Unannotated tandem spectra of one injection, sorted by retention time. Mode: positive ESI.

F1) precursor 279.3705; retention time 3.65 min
mass/charge int
261.1203 35
243.0792 48
221.1795 20
219.1124 774
207.1789 24
205.1781 592
201.0701 127
197.2420 19
169.0545 17
166.1905 170
149.1107 1000

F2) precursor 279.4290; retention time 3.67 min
mass/charge int
243.0966 31
236.8988 17
233.1471 35
223.2366 19
219.0900 922
215.2106 66
205.0942 686
201.0997 201
191.1171 20
166.1871 125
149.1309 1000
120.1384 43

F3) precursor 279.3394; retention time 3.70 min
mass/charge int
261.1229 15
251.1171 51
243.1799 26
237.1483 39
233.2731 38
222.2421 17
219.1572 778
215.1706 30
205.1365 455
201.0968 221
191.0856 26
167.0521 11
166.1143 147
149.0905 1000

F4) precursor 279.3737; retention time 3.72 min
mass/charge int
262.0209 14
261.1786 11
237.2731 18
223.1279 41
219.1049 330
215.1247 41
205.1080 348
201.1602 164
192.0851 14
191.2105 68
173.1170 37
172.0579 68
166.1975 100
149.1507 1000

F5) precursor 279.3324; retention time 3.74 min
mass/charge int
271.2420 29
261.2309 39
257.2106 54
247.1169 20
243.2696 16
237.2420 38
235.0850 19
223.1519 35
219.1086 661
206.2420 37
205.1136 489
204.8381 165
204.2386 41
201.2086 105
167.1795 58
166.1944 65
165.2101 11
149.1565 1000

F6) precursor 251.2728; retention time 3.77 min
mass/charge int
234.1676 52
233.1404 1000
209.1661 214
207.1169 20
192.0897 62
191.1434 39
189.9914 13
174.1528 537
164.1479 12
158.1382 33
146.1145 24

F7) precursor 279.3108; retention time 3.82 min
mass/charge int
261.2207 52
223.1210 42
219.1128 372
209.1749 21
205.2281 61
205.0498 223
204.1527 17
201.1355 169
197.1930 22
191.1169 15
167.1169 37
149.0972 1000

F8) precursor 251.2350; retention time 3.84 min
mass/charge int
234.1532 57
233.1743 1000
232.1926 15
228.2109 21
227.0232 20
209.1517 217
208.2107 25
193.1794 20
192.1167 126
190.9203 13
174.1309 929
163.1703 70
158.2020 224
157.1168 21
146.1185 103
130.0163 21

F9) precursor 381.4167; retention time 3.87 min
mass/charge int
364.2870 42
363.3120 41
293.2392 139
279.1633 86
275.2368 270
261.1848 669
257.2112 74
251.1987 58
247.1848 82
243.1788 1000
233.1090 105
229.1695 142
228.0544 57
225.1588 375
219.2275 100
217.2105 48
215.1737 693
205.1168 82
201.1369 143
199.1586 177
197.1704 449
187.1125 113
182.1794 73
181.1825 196
179.1503 82
176.9918 40
175.1730 47
173.0750 70
171.1718 57
169.1637 132
166.0859 47
163.1687 149
161.1313 79
159.1324 71
143.1690 44
135.1772 123

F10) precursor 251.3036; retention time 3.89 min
mass/charge int
234.1783 61
233.1689 1000
232.0857 13
209.1369 180
205.1796 12
192.1077 145
174.1292 800
173.1498 33
163.1723 62
158.1668 132
146.1363 53
99.0232 20

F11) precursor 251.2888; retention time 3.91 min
mass/charge int
234.2498 11
234.0875 76
233.1533 1000
216.2106 13
209.1391 113
205.0854 15
192.1129 43
191.1489 43
174.1466 633
173.1041 12
163.2107 23
158.1391 79
146.1756 59
120.0852 10

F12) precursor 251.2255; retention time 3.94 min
mass/charge int
234.1633 67
233.1712 1000
232.1113 44
219.0547 17
218.1294 16
215.2420 13
209.1703 126
205.2175 16
204.9922 14
192.1311 102
174.1165 810
173.1292 51
163.1985 38
158.1272 167
146.1702 90
140.0550 13
139.0544 24

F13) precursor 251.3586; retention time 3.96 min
mass/charge int
234.1061 88
233.1281 1000
209.0688 141
206.1796 15
192.1229 186
174.1613 771
163.1299 48
158.1628 115
146.1510 84
130.1077 21

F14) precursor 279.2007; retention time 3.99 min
mass/charge int
261.2873 30
260.2422 15
250.2105 15
243.1621 94
235.1792 23
223.2195 38
219.1437 686
205.2357 159
205.0298 344
201.1075 55
191.2261 44
189.2107 38
167.1795 23
149.1032 1000

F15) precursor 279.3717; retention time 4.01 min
mass/charge int
261.1791 24
237.0857 35
223.1638 55
219.1530 707
215.2106 18
205.0911 388
201.1447 101
190.9941 22
173.1701 22
171.2108 31
167.0857 16
149.0851 1000

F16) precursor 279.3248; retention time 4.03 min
mass/charge int
261.2048 35
260.1170 17
259.1764 10
223.1978 91
220.0368 45
219.1142 729
205.1684 508
204.8677 69
201.1409 219
191.2420 28
173.1935 61
167.0960 67
149.1235 1000

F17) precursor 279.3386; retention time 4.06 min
mass/charge int
223.1239 31
219.1066 771
209.1485 29
205.1787 379
201.1810 36
198.0231 19
191.0871 13
173.1168 46
167.0858 26
158.8356 20
149.1376 1000

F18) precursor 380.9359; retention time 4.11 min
mass/charge int
366.2420 18
364.1437 225
363.1551 1000
362.1647 38
346.3040 18
345.0952 24
321.3982 45
307.1383 76
293.1207 36
292.7736 25
279.0580 22
275.0237 24
261.1893 136
247.2104 18
243.1203 305
225.1215 85
221.2420 36
215.1468 160
201.1818 96
199.0626 31
197.1467 69
183.9921 45
183.1794 30
181.2095 73
179.1683 45
175.1794 30
169.1737 23
167.1843 18
163.1477 19
161.2108 29
159.0959 24
158.1484 26
157.1336 29
155.1570 29
154.1111 42
121.1169 18

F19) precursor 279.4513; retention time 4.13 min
mass/charge int
261.1552 117
243.1796 44
233.0859 41
223.1754 44
219.1078 817
215.2729 27
205.1590 944
204.8492 203
203.9673 18
202.1782 11
201.0283 113
167.1482 16
149.1224 1000
133.1480 37

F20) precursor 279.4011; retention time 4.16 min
mass/charge int
261.1068 19
233.1484 20
219.1373 564
205.1167 608
201.1274 206
199.2419 18
185.1480 14
167.1525 64
159.1169 10
149.1283 1000
119.1521 17
116.0856 16

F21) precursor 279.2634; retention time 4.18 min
mass/charge int
261.2674 46
260.2358 13
233.0803 38
223.1082 28
219.1315 383
205.1453 199
201.0982 70
190.2108 45
173.0877 16
167.0471 12
149.1138 1000
120.1486 61

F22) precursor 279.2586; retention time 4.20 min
mass/charge int
242.9608 13
233.2267 57
223.2103 31
219.9924 58
219.1392 681
205.1565 325
204.8687 126
201.1580 36
191.2112 41
178.1781 12
167.1163 19
151.1178 26
149.1247 1000

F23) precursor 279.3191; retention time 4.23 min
mass/charge int
258.7645 26
239.0545 11
233.2422 200
223.2008 67
219.1184 703
205.1446 411
201.0535 33
195.1482 30
191.0873 37
187.2219 18
163.2108 35
149.1400 1000

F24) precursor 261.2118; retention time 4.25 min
mass/charge int
247.2106 33
246.3044 31
243.1616 1000
242.1797 29
239.1168 27
233.2960 75
225.1122 109
216.2710 63
215.1705 826
214.1549 81
205.1480 32
203.0692 92
202.0856 26
201.2135 545
199.1729 154
197.1316 151
175.0550 34
173.2068 35
170.1791 15
165.0857 46
161.1794 27
153.1170 43
107.1063 86

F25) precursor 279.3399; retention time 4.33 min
mass/charge int
262.2769 32
261.1718 158
260.1795 35
255.2419 42
251.0546 21
245.0860 16
244.1480 18
233.1825 175
232.2100 11
223.1954 106
219.1937 815
218.7732 24
215.1901 60
205.1693 375
201.1147 157
191.2106 21
173.1163 10
166.9682 27
165.2107 68
149.1125 1000
148.8120 24
141.1796 36
137.9943 23

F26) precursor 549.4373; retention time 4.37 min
mass/charge int
411.3671 14
387.2491 1000
341.1040 11
328.1880 174
311.2747 11
306.1170 13
286.1499 18
277.1483 15
269.0844 28
196.0357 17
194.1257 31
192.1065 344

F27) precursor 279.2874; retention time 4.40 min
mass/charge int
261.1837 163
260.1597 46
243.1165 37
233.2615 95
232.2101 53
222.9618 18
219.1081 610
216.2104 15
205.1403 367
201.0269 50
149.1345 1000

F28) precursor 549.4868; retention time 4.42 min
mass/charge int
500.9298 10
387.2033 1000
369.2108 11
360.2730 19
357.0868 10
328.1891 134
286.2164 19
269.1266 37
235.0549 20
196.2329 34
194.0920 17
192.1034 332

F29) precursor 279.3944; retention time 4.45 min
mass/charge int
262.1173 11
261.2419 28
251.0856 25
243.2792 48
233.1666 136
223.0545 34
221.0541 10
219.1107 417
205.1624 267
201.1736 50
190.9964 27
166.2000 247
149.1367 1000

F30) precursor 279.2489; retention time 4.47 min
mass/charge int
262.2107 31
261.1578 208
260.1710 95
243.0542 21
233.2256 178
232.2178 120
219.1384 569
218.2421 17
216.9921 27
215.2098 13
205.1399 501
203.2108 34
201.2075 91
191.0539 17
159.0231 18
149.1427 1000

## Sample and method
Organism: Chlosyne lacinia
Method: positive mode, ion trap
Extract: methanol:water 7:3
Material: pupae
Project: C.lacinia e T. diversifolia
MassIVE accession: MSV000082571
